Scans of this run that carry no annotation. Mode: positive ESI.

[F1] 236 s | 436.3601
<peaks>
71.087 3.1%
113.133 4.1%
149.023 100.0%
167.033 18.8%
261.149 4.3%
279.159 16.1%
391.284 84.1%
</peaks>

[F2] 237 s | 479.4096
<peaks>
88.076 3.5%
88.113 100.0%
89.116 22.0%
149.024 14.4%
167.036 2.9%
231.009 2.5%
279.159 4.4%
391.284 30.2%
436.341 38.6%
437.172 11.1%
</peaks>

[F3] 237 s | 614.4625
<peaks>
133.064 2.6%
177.091 41.4%
415.233 6.7%
436.346 1.0%
437.174 1.5%
479.392 8.7%
555.164 5.3%
555.344 1.0%
569.382 1.3%
614.463 100.0%
</peaks>

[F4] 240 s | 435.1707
<peaks>
88.112 3.1%
165.031 18.0%
183.040 20.9%
184.071 3.7%
229.001 40.5%
352.192 10.7%
379.105 7.0%
393.284 3.6%
418.163 28.9%
435.168 100.0%
</peaks>

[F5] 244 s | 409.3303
<peaks>
71.086 5.2%
149.022 100.0%
150.025 44.3%
167.033 20.3%
168.037 8.6%
280.160 10.7%
312.326 6.0%
392.287 58.2%
398.341 38.1%
409.329 36.8%
</peaks>

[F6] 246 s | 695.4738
<peaks>
219.173 100.0%
242.111 12.2%
279.230 23.3%
478.392 7.7%
559.471 65.2%
576.394 34.5%
576.490 35.5%
580.531 37.4%
678.443 22.7%
695.468 60.1%
</peaks>

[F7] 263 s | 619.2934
<peaks>
184.072 6.7%
334.237 3.0%
352.253 4.3%
588.450 11.2%
589.279 4.4%
606.449 100.0%
619.295 27.8%
</peaks>

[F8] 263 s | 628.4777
<peaks>
177.090 30.3%
415.231 4.9%
569.359 25.4%
606.445 4.7%
610.446 4.3%
611.428 17.6%
619.182 8.1%
619.296 15.2%
619.397 4.5%
628.474 100.0%
</peaks>

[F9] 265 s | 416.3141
<peaks>
135.080 30.6%
191.143 14.5%
249.184 8.6%
287.164 17.2%
343.226 30.2%
367.276 8.4%
367.319 100.0%
399.241 8.0%
399.344 9.3%
416.312 41.2%
</peaks>

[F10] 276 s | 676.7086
<peaks>
303.304 4.6%
304.308 4.7%
321.315 10.2%
322.319 10.0%
338.342 100.0%
339.346 96.3%
</peaks>

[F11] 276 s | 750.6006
<peaks>
321.314 2.9%
322.318 3.3%
338.342 11.1%
339.345 11.7%
413.266 100.0%
676.680 4.5%
750.600 17.1%
</peaks>

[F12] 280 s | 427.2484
<peaks>
147.116 9.7%
213.007 4.8%
223.051 5.8%
229.000 17.5%
247.011 4.8%
279.114 6.1%
335.177 5.7%
361.095 9.2%
417.159 100.0%
427.250 70.9%
</peaks>

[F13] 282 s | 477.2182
<peaks>
215.142 6.5%
223.052 9.9%
243.175 2.5%
271.205 11.1%
279.114 18.2%
305.033 8.9%
335.177 36.4%
361.097 25.0%
417.160 100.0%
477.217 3.3%
</peaks>

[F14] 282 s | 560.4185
<peaks>
88.113 11.6%
215.143 17.0%
223.051 24.4%
271.206 24.7%
279.115 33.9%
305.033 21.9%
335.177 59.5%
361.097 41.8%
417.160 100.0%
560.423 28.1%
</peaks>

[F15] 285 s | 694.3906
<peaks>
74.098 3.8%
335.176 3.0%
433.154 4.7%
453.121 4.3%
509.184 16.3%
565.247 8.6%
579.535 9.1%
621.310 100.0%
666.367 43.5%
694.399 34.3%
</peaks>

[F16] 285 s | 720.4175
<peaks>
100.113 6.1%
184.074 1.2%
433.155 1.5%
509.181 3.3%
565.247 2.7%
579.535 13.5%
621.309 31.5%
666.364 8.5%
694.400 39.5%
720.413 100.0%
</peaks>

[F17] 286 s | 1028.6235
<peaks>
509.185 4.8%
565.248 7.0%
621.310 100.0%
638.336 27.6%
722.428 14.3%
1028.611 6.2%
</peaks>

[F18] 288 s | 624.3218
<peaks>
337.185 3.4%
455.131 3.6%
456.130 3.8%
510.191 2.6%
511.193 12.1%
512.196 17.2%
567.255 6.2%
568.258 17.3%
594.450 7.0%
624.321 100.0%
</peaks>

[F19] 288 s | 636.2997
<peaks>
224.054 3.9%
455.130 6.2%
456.130 6.8%
510.192 3.4%
511.191 17.5%
512.196 27.1%
567.253 6.8%
568.256 19.8%
621.314 7.0%
624.320 100.0%
</peaks>

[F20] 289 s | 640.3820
<peaks>
336.181 3.0%
337.184 2.4%
454.127 3.8%
455.129 4.6%
510.190 12.5%
511.193 22.5%
566.252 5.7%
567.256 21.7%
622.315 6.2%
623.317 100.0%
</peaks>

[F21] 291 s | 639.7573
<peaks>
223.052 4.8%
336.181 4.1%
454.126 7.2%
509.186 9.1%
510.190 29.6%
511.192 4.8%
566.252 21.3%
567.254 4.3%
622.314 100.0%
623.319 31.4%
</peaks>

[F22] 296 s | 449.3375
<peaks>
59.062 100.0%
149.022 49.0%
167.030 4.5%
209.090 4.2%
279.161 6.8%
293.178 5.8%
338.340 5.4%
391.290 22.1%
419.319 20.9%
449.343 62.3%
</peaks>

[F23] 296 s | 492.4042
<peaks>
102.127 90.5%
251.048 7.4%
307.116 6.9%
363.172 23.0%
391.287 8.5%
419.227 8.8%
475.298 28.8%
478.393 100.0%
478.431 12.5%
492.401 26.7%
</peaks>

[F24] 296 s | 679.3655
<peaks>
59.063 19.3%
626.418 2.0%
643.294 70.1%
679.366 100.0%
</peaks>

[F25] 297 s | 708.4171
<peaks>
88.075 0.8%
88.113 22.5%
643.293 7.6%
679.365 24.8%
706.149 0.6%
708.417 100.0%
</peaks>

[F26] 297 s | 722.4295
<peaks>
102.128 15.5%
617.179 2.6%
621.313 5.3%
679.363 4.8%
708.417 100.0%
722.429 55.9%
</peaks>

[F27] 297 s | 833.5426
<peaks>
219.174 11.0%
361.274 6.0%
362.278 6.3%
598.347 6.5%
647.501 12.3%
648.508 100.0%
708.416 17.0%
722.430 35.2%
760.459 6.0%
816.519 26.4%
</peaks>

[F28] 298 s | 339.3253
<peaks>
85.102 11.8%
149.023 39.7%
195.016 28.0%
195.056 19.6%
219.058 50.8%
237.062 21.3%
256.129 16.3%
279.093 100.0%
292.985 16.4%
339.323 14.8%
</peaks>

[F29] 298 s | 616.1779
<peaks>
149.023 9.4%
167.036 1.5%
279.158 2.5%
391.285 14.5%
413.268 21.2%
419.319 1.1%
436.344 11.9%
436.371 2.8%
557.161 5.5%
616.177 100.0%
</peaks>

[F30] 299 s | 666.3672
<peaks>
335.176 0.9%
413.265 1.2%
433.154 0.9%
509.186 3.3%
557.162 2.5%
565.247 3.5%
616.178 13.9%
621.310 37.7%
649.332 1.1%
666.369 100.0%
</peaks>

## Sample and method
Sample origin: Mus musculus
Study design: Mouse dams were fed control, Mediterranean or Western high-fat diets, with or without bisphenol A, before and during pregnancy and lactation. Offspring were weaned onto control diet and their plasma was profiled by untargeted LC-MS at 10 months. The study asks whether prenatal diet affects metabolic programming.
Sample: time: 10 months; material: plasma; treatment: maternal Mediterranean diet plus BPA
Dataset: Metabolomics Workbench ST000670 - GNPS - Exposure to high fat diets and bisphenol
